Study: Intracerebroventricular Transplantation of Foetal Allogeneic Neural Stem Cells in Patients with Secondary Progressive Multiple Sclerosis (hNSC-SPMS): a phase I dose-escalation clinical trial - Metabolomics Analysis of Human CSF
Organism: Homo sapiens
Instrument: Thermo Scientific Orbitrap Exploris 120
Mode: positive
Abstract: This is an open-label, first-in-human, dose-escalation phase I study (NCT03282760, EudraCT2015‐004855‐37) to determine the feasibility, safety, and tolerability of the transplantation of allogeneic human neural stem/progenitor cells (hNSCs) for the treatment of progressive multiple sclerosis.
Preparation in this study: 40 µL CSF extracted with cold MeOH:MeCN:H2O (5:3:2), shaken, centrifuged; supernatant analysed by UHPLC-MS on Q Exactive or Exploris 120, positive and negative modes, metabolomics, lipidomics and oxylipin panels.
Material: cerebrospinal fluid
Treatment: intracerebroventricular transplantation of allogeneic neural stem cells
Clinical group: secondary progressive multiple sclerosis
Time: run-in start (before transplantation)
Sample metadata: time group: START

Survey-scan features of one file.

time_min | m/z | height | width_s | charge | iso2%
2.21 | 171.1379 | 4.1e5 | 1 | - | -
2.21 | 167.1251 | 3.1e5 | 1 | - | -
2.21 | 153.1274 | 7.9e4 | 3 | - | -
2.21 | 589.6426 | 5.5e4 | 4 | 3 | -
2.21 | 413.2876 | 1.9e5 | 1 | - | -
2.21 | 574.9669 | 7.9e4 | 2 | 3 | -
2.21 | 373.2949 | 6.7e4 | 1 | - | -
2.21 | 305.2088 | 6.0e4 | 1 | - | -
2.21 | 587.9907 | 5.6e4 | 4 | 3 | -
2.22 | 784.0778 | 2.3e5 | 12 | - | -
2.22 | 332.2197 | 8.9e4 | 4 | - | -
2.22 | 90.0084 | 6.3e4 | 1 | - | -
2.22 | 573.3153 | 6.2e4 | 3 | 3 | -
2.22 | 201.1849 | 6.1e4 | 2 | - | -
2.22 | 313.2375 | 5.7e4 | 2 | - | -
2.22 | 800.5500 | 5.7e4 | 6 | - | -
2.22 | 558.9738 | 5.3e4 | 2 | - | -
2.22 | 188.0921 | 7.1e5 | 1 | - | -
2.22 | 114.0735 | 5.5e5 | 1 | - | -
2.22 | 167.0554 | 1.9e5 | 1 | - | -
2.22 | 149.0448 | 1.4e5 | 2 | - | -
2.22 | 298.3469 | 6.9e4 | 2 | - | -
2.22 | 560.6258 | 6.0e4 | 2 | - | -
2.23 | 269.1723 | 3.2e5 | 1 | - | -
2.23 | 179.1066 | 2.1e5 | 1 | - | -
2.23 | 783.0697 | 2.0e5 | 4 | - | -
2.23 | 806.9297 | 7.4e4 | 3 | 2 | -
2.23 | 798.0929 | 6.6e4 | 12 | - | -
2.23 | 798.5383 | 6.0e4 | 3 | 2 | -
2.23 | 787.0384 | 5.5e4 | 8 | - | -
2.23 | 795.5739 | 2.7e5 | 12 | - | -
2.23 | 769.5607 | 2.3e5 | 9 | - | -
2.23 | 137.1326 | 1.5e5 | 1 | - | -
2.23 | 305.1724 | 1.4e5 | 1 | - | -
2.23 | 784.9171 | 9.6e4 | 2 | 2 | -
2.23 | 782.4392 | 5.3e4 | 3 | 2 | -
2.24 | 771.0699 | 2.0e5 | 9 | - | -
2.24 | 762.9032 | 1.6e5 | 1 | 2 | -
2.24 | 99.0139 | 1.2e5 | 4 | - | -
2.24 | 674.8507 | 1.2e5 | 1 | - | -
2.24 | 353.2300 | 6.9e4 | 3 | - | -
2.24 | 760.4259 | 6.3e4 | 2 | 2 | -
2.24 | 558.6397 | 5.6e4 | 3 | - | -
2.24 | 765.3810 | 5.6e4 | 3 | - | -
2.24 | 113.0711 | 3.8e5 | 1 | - | -
2.24 | 124.0870 | 3.5e5 | 1 | - | -
2.24 | 83.0605 | 2.6e5 | 1 | - | -
2.24 | 329.2687 | 1.1e5 | 2 | - | -
2.24 | 369.2612 | 9.6e4 | 2 | - | -
2.25 | 103.9555 | 4.9e5 | 3 | - | -
2.25 | 212.2009 | 4.3e5 | 1 | - | -
2.25 | 256.2271 | 3.0e5 | 1 | 1 | -
2.25 | 278.2091 | 1.4e5 | 1 | - | -
2.25 | 740.8906 | 1.1e5 | 2 | 2 | -
2.25 | 738.4132 | 7.8e4 | 2 | 2 | -
2.25 | 770.5676 | 2.4e5 | 12 | - | -
2.25 | 781.0534 | 2.4e5 | 5 | - | -
2.25 | 268.2271 | 2.3e5 | 1 | - | -
2.25 | 718.8773 | 1.4e5 | 1 | 2 | -
2.25 | 318.2404 | 1.2e5 | 1 | - | -
2.25 | 716.3995 | 1.0e5 | 2 | 2 | -
2.25 | 90.0085 | 8.3e4 | 2 | - | -
2.25 | 721.3552 | 6.8e4 | 3 | - | -
2.25 | 524.3714 | 6.6e4 | 6 | - | -
2.25 | 113.0169 | 5.6e4 | 9 | - | -
2.25 | 251.2006 | 5.2e4 | 4 | - | -
2.25 | 278.2479 | 3.2e5 | 1 | - | -
2.25 | 696.8639 | 1.6e5 | 2 | 2 | -
2.25 | 505.0870 | 1.3e5 | 3 | 1 | 33
2.25 | 281.1383 | 1.3e5 | 1 | - | -
2.25 | 694.3861 | 1.1e5 | 3 | - | -
2.26 | 269.1748 | 4.6e5 | 1 | - | -
2.26 | 286.2013 | 2.7e5 | 1 | - | -
2.26 | 257.1148 | 1.2e5 | 1 | - | -
2.26 | 352.3211 | 1.1e5 | 2 | - | -
2.26 | 800.0468 | 6.3e4 | 7 | - | -
2.26 | 197.1536 | 5.3e4 | 6 | - | -
2.26 | 288.2534 | 7.0e5 | 1 | - | -
2.26 | 234.1620 | 4.7e5 | 1 | - | -
2.26 | 183.0804 | 3.1e5 | 1 | - | -
2.26 | 235.1329 | 1.3e5 | 1 | - | -
2.26 | 198.1852 | 1.0e5 | 1 | - | -
2.26 | 186.9810 | 8.2e4 | 8 | - | -
2.26 | 111.5220 | 7.6e4 | 4 | - | -
2.27 | 337.0751 | 8.4e5 | 2 | - | -
2.27 | 224.0633 | 8.2e5 | 1 | - | -
2.27 | 298.0816 | 8.0e5 | 1 | - | -
2.27 | 141.9587 | 7.8e5 | 1 | - | -
2.27 | 329.2299 | 7.6e5 | 1 | 1 | -
2.27 | 299.0618 | 6.4e5 | 1 | - | -
2.27 | 281.0511 | 2.8e5 | 1 | - | -
2.27 | 159.9691 | 2.4e5 | 1 | - | -
2.27 | 307.2479 | 1.9e5 | 1 | - | -
2.27 | 315.0931 | 1.8e5 | 1 | - | -
2.27 | 322.0777 | 1.7e5 | 1 | - | -
2.27 | 332.1196 | 1.6e5 | 1 | - | -
2.27 | 790.5727 | 1.6e5 | 7 | - | -
2.27 | 180.9898 | 1.4e5 | 1 | - | -
2.27 | 339.0720 | 1.3e5 | 1 | - | -
2.27 | 563.7911 | 8.3e4 | 1 | - | -
